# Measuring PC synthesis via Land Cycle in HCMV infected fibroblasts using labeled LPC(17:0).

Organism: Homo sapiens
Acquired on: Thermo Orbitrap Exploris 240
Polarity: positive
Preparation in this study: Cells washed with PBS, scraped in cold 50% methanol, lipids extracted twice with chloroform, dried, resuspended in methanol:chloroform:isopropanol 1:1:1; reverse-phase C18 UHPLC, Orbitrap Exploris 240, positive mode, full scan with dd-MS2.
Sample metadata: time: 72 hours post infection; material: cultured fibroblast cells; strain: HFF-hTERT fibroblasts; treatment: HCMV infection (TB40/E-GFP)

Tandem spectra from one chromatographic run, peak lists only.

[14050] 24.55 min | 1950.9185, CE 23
mz:157.0286 int:660; mz:177.6243 int:621; mz:202.0888 int:1000; mz:205.1686 int:538; mz:222.5510 int:674; mz:246.0065 int:617; mz:265.1835 int:501; mz:434.9126 int:725; mz:809.5543 int:527; mz:886.6631 int:719; mz:1401.7621 int:729; mz:1674.0579 int:620

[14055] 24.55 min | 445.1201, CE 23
mz:83.0384 int:571; mz:84.0380 int:532; mz:138.8382 int:474; mz:202.0889 int:1000; mz:359.0277 int:851; mz:376.8331 int:542; mz:397.8407 int:615

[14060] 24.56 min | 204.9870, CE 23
mz:59.0453 int:88; mz:77.0718 int:79; mz:88.9782 int:142; mz:94.9685 int:101; mz:179.8282 int:91; mz:187.1112 int:83; mz:194.0223 int:93; mz:204.9869 int:1000

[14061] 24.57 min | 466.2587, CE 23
mz:63.3074 int:787; mz:64.0788 int:928; mz:104.4038 int:853; mz:107.5910 int:830; mz:121.4381 int:863; mz:133.7330 int:1000; mz:225.3893 int:834; mz:244.8957 int:772; mz:250.5921 int:938; mz:270.3868 int:853; mz:433.7797 int:813

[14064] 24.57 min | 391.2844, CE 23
mz:86.0467 int:929; mz:132.1429 int:935; mz:216.9532 int:774; mz:221.0350 int:1000; mz:329.3008 int:990

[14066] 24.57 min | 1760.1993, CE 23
mz:154.3859 int:771; mz:167.0576 int:768; mz:202.5954 int:809; mz:273.5409 int:994; mz:285.3810 int:856; mz:410.2299 int:850; mz:1368.3441 int:1000; mz:1610.8363 int:988

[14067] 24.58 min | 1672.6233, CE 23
mz:165.5515 int:553; mz:202.0887 int:1000; mz:414.4030 int:529; mz:447.5342 int:578; mz:655.8246 int:543; mz:985.4411 int:648; mz:1012.0067 int:468

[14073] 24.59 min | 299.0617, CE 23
mz:54.8203 int:566; mz:58.3729 int:505; mz:61.8343 int:544; mz:65.5152 int:583; mz:74.0336 int:596; mz:75.8715 int:545; mz:79.6885 int:582; mz:126.7203 int:573; mz:299.0622 int:1000

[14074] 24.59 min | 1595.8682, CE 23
mz:151.6618 int:881; mz:158.9640 int:864; mz:164.0075 int:959; mz:296.9020 int:737; mz:381.3028 int:851; mz:393.6227 int:1000; mz:456.7975 int:758; mz:476.6636 int:808; mz:942.1613 int:901; mz:972.2428 int:869; mz:1401.3567 int:948; mz:1473.7697 int:917

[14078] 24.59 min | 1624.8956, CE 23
mz:165.0218 int:532; mz:202.0889 int:1000; mz:535.8358 int:608; mz:542.6323 int:730; mz:733.1104 int:616; mz:1224.2444 int:583

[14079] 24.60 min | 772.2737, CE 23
mz:108.0798 int:887; mz:116.9722 int:889; mz:223.1239 int:999; mz:234.2148 int:971; mz:251.9979 int:1000

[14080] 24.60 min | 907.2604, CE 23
mz:112.1212 int:873; mz:122.8782 int:871; mz:124.9432 int:902; mz:229.0988 int:827; mz:250.2345 int:797; mz:358.9957 int:983; mz:574.4061 int:958; mz:802.5742 int:1000; mz:810.3156 int:918

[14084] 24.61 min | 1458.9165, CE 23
mz:151.8436 int:944; mz:282.7760 int:829; mz:731.9852 int:1000; mz:886.7147 int:996; mz:1139.2369 int:990

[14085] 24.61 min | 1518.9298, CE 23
mz:256.2836 int:787; mz:319.1399 int:792; mz:378.5453 int:693; mz:701.5391 int:1000

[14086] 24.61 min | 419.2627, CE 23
mz:52.5566 int:733; mz:54.5323 int:733; mz:57.7401 int:706; mz:77.4798 int:815; mz:96.6516 int:756; mz:108.5278 int:697; mz:126.6456 int:644; mz:132.2650 int:965; mz:175.6106 int:707; mz:205.9021 int:651; mz:350.8914 int:1000

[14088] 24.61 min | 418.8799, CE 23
mz:51.3305 int:832; mz:52.3617 int:884; mz:54.3424 int:823; mz:95.5187 int:1000; mz:116.2120 int:783; mz:143.0448 int:984; mz:182.6618 int:882; mz:186.9923 int:977

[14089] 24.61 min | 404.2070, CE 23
mz:55.0867 int:646; mz:80.9133 int:561; mz:117.8608 int:554; mz:194.0648 int:747; mz:202.0658 int:1000

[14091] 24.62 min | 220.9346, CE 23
mz:74.9999 int:117; mz:75.0026 int:121; mz:90.9765 int:1000; mz:155.1826 int:122; mz:161.0676 int:118; mz:165.0551 int:176; mz:173.8660 int:117; mz:185.8025 int:143; mz:200.7601 int:146

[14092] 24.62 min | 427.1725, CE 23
mz:109.9038 int:159; mz:163.0707 int:151; mz:202.0658 int:224; mz:272.8729 int:153; mz:427.1732 int:1000

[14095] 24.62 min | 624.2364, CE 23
mz:92.9180 int:630; mz:103.1049 int:576; mz:124.0757 int:638; mz:221.0839 int:682; mz:230.0149 int:611; mz:295.1030 int:1000; mz:296.8214 int:632; mz:312.7560 int:552; mz:440.0288 int:574; mz:595.0806 int:609

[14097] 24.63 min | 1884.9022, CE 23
mz:153.9884 int:734; mz:154.6459 int:793; mz:355.8944 int:681; mz:583.2181 int:1000; mz:915.9537 int:889; mz:1019.6114 int:968; mz:1237.7517 int:768; mz:1371.7145 int:946; mz:1501.1622 int:953

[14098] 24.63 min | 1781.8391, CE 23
mz:160.7525 int:837; mz:193.5216 int:778; mz:203.9514 int:820; mz:227.1820 int:961; mz:292.1591 int:723; mz:473.7365 int:875; mz:543.5931 int:774; mz:666.9391 int:1000

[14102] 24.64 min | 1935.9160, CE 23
mz:171.7607 int:525; mz:202.0889 int:1000; mz:228.7350 int:482; mz:306.0433 int:501; mz:366.3283 int:506; mz:692.8590 int:625; mz:832.3578 int:576; mz:909.4946 int:579; mz:1194.9016 int:533; mz:1550.1752 int:621; mz:1887.6008 int:610

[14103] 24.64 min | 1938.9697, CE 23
mz:202.0888 int:1000; mz:202.9298 int:532; mz:256.0174 int:528; mz:333.0009 int:527; mz:340.7035 int:566; mz:387.5657 int:548; mz:937.8629 int:607; mz:1083.2670 int:607; mz:1213.4078 int:654; mz:1541.1941 int:576

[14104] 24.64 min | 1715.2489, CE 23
mz:155.7211 int:610; mz:159.9352 int:664; mz:202.0887 int:1000; mz:226.8604 int:552; mz:268.4833 int:521; mz:274.6568 int:568; mz:306.7444 int:507; mz:369.3524 int:529; mz:493.6525 int:596; mz:677.4707 int:546; mz:1034.1447 int:601

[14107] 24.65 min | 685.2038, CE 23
mz:75.0054 int:197; mz:80.9478 int:293; mz:175.0401 int:227; mz:219.7790 int:213; mz:352.7464 int:193; mz:356.0693 int:216; mz:357.0692 int:288; mz:358.0665 int:396; mz:360.0292 int:236; mz:362.0258 int:407; mz:430.0885 int:462; mz:431.0869 int:601; mz:432.0878 int:1000; mz:559.6793 int:216

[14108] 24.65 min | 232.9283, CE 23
mz:52.9252 int:1000; mz:84.1079 int:974

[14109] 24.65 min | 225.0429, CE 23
mz:54.0643 int:233; mz:85.0984 int:237; mz:89.0716 int:278; mz:111.1252 int:229; mz:117.0162 int:269; mz:207.9722 int:224; mz:218.8437 int:236; mz:225.0428 int:1000

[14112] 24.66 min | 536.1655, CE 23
mz:139.0947 int:203; mz:203.0709 int:189; mz:267.1298 int:239; mz:281.0490 int:211; mz:299.0610 int:1000; mz:328.9332 int:256; mz:415.0389 int:354; mz:454.7538 int:187; mz:494.6571 int:223

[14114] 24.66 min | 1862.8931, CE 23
mz:223.3252 int:769; mz:238.2649 int:870; mz:241.5624 int:964; mz:301.7180 int:872; mz:370.2756 int:940; mz:436.0755 int:950; mz:546.9099 int:952; mz:655.9345 int:918; mz:674.5696 int:962; mz:967.0423 int:914; mz:1399.2799 int:1000; mz:1437.7092 int:897

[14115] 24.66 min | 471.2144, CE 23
mz:201.9587 int:182; mz:270.8206 int:195; mz:359.9880 int:178; mz:471.2141 int:1000

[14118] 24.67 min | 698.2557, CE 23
mz:88.9783 int:488; mz:123.8745 int:455; mz:221.0843 int:1000; mz:239.0945 int:827; mz:273.2063 int:385; mz:291.8265 int:387; mz:295.1034 int:762; mz:369.1234 int:781; mz:404.4382 int:497; mz:489.9958 int:404; mz:683.1661 int:494

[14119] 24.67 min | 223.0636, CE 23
mz:107.8442 int:143; mz:116.1527 int:152; mz:133.1284 int:146; mz:223.0637 int:1000

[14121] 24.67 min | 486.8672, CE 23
mz:52.9288 int:846; mz:57.8956 int:841; mz:69.0229 int:1000; mz:101.0102 int:883; mz:135.0622 int:794; mz:156.9146 int:818; mz:198.1799 int:844; mz:264.3066 int:782; mz:473.7099 int:865

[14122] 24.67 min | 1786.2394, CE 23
mz:177.1535 int:867; mz:205.2208 int:903; mz:251.2266 int:981; mz:254.8998 int:1000; mz:421.4523 int:942; mz:599.1097 int:841; mz:612.6450 int:836; mz:928.2759 int:881; mz:948.0764 int:925; mz:1036.8057 int:866; mz:1144.5693 int:950; mz:1331.8674 int:912; mz:1765.4716 int:991

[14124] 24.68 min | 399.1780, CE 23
mz:53.9704 int:27; mz:128.9499 int:22; mz:241.9880 int:27; mz:267.9812 int:26; mz:399.1777 int:1000

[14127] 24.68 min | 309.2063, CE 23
mz:58.1213 int:595; mz:64.2602 int:713; mz:74.3335 int:726; mz:82.2725 int:684; mz:101.3428 int:660; mz:112.3593 int:728; mz:121.4552 int:669; mz:136.1403 int:787; mz:202.0657 int:1000; mz:233.4376 int:697; mz:235.3763 int:624

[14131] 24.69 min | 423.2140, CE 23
mz:186.1866 int:84; mz:279.7937 int:80; mz:317.0645 int:87; mz:423.2136 int:1000

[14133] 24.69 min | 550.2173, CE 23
mz:113.9988 int:585; mz:202.0889 int:1000; mz:202.8691 int:520; mz:281.7608 int:480; mz:453.2766 int:478

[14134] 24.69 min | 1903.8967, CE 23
mz:212.9138 int:928; mz:258.7885 int:863; mz:261.1774 int:785; mz:265.5750 int:938; mz:280.3089 int:778; mz:282.3254 int:885; mz:617.3835 int:902; mz:843.3701 int:1000; mz:1178.5358 int:966; mz:1380.2195 int:980; mz:1759.6481 int:989

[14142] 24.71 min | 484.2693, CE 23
mz:55.8906 int:417; mz:68.9779 int:422; mz:178.0371 int:407; mz:203.0701 int:471; mz:218.0272 int:459; mz:421.4189 int:435; mz:444.2035 int:441; mz:484.2749 int:1000

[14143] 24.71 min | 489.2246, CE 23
mz:53.6590 int:87; mz:63.1586 int:78; mz:63.3610 int:65; mz:65.8473 int:70; mz:71.6818 int:74; mz:116.4906 int:67; mz:168.3275 int:69; mz:402.5192 int:93; mz:489.2252 int:1000

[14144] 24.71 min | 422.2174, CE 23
mz:113.0715 int:987; mz:178.1645 int:979; mz:179.9087 int:922; mz:254.9392 int:1000; mz:293.0332 int:984

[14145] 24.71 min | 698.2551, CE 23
mz:183.8761 int:721; mz:214.2090 int:733; mz:283.1576 int:1000; mz:408.1768 int:800; mz:525.6581 int:990; mz:549.8431 int:827

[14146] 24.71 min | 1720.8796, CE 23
mz:161.2336 int:865; mz:188.8406 int:805; mz:192.2065 int:899; mz:213.3331 int:843; mz:233.1551 int:831; mz:236.9607 int:798; mz:272.7826 int:1000; mz:325.6674 int:812; mz:336.3814 int:959; mz:667.5336 int:955; mz:1024.1013 int:964

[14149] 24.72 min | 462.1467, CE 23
mz:64.0752 int:506; mz:116.1426 int:588; mz:202.0657 int:1000; mz:219.2169 int:506; mz:241.0446 int:502; mz:247.3107 int:527; mz:272.2358 int:511; mz:277.8377 int:486; mz:280.1440 int:534; mz:451.4046 int:531

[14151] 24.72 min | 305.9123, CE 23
mz:52.0927 int:760; mz:54.4293 int:772; mz:58.1759 int:792; mz:78.5782 int:804; mz:82.5722 int:856; mz:101.6477 int:853; mz:112.2565 int:896; mz:119.8744 int:1000; mz:121.2908 int:819; mz:146.1035 int:923; mz:190.9298 int:919

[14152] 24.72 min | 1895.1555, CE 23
mz:172.9081 int:850; mz:192.3284 int:951; mz:287.3566 int:867; mz:375.5753 int:1000; mz:438.3831 int:875; mz:494.8322 int:847; mz:548.0749 int:901; mz:731.0315 int:843; mz:772.3516 int:990; mz:1368.9297 int:827; mz:1815.1736 int:981

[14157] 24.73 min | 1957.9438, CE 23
mz:162.0675 int:799; mz:189.3089 int:789; mz:299.7255 int:753; mz:304.4101 int:912; mz:313.3945 int:767; mz:337.0217 int:747; mz:359.2869 int:754; mz:376.4861 int:958; mz:424.6337 int:852; mz:459.8845 int:875; mz:567.4965 int:905; mz:696.7996 int:785; mz:1042.4191 int:1000; mz:1390.4899 int:895; mz:1941.9121 int:987

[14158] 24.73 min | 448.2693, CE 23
mz:70.9153 int:854; mz:104.1187 int:918; mz:105.1358 int:879; mz:334.8598 int:995; mz:428.2957 int:1000

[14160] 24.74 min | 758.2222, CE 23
mz:149.0451 int:139; mz:167.0555 int:77; mz:221.0846 int:101; mz:225.0434 int:87; mz:239.0948 int:236; mz:281.0509 int:300; mz:295.1027 int:81; mz:299.0616 int:1000; mz:335.2046 int:47; mz:336.8946 int:47; mz:339.0935 int:61; mz:341.0194 int:112; mz:355.0693 int:442; mz:358.2596 int:47; mz:359.0292 int:339; mz:369.1238 int:68; mz:415.0365 int:470; mz:429.0888 int:810; mz:503.1068 int:611; mz:758.2235 int:86
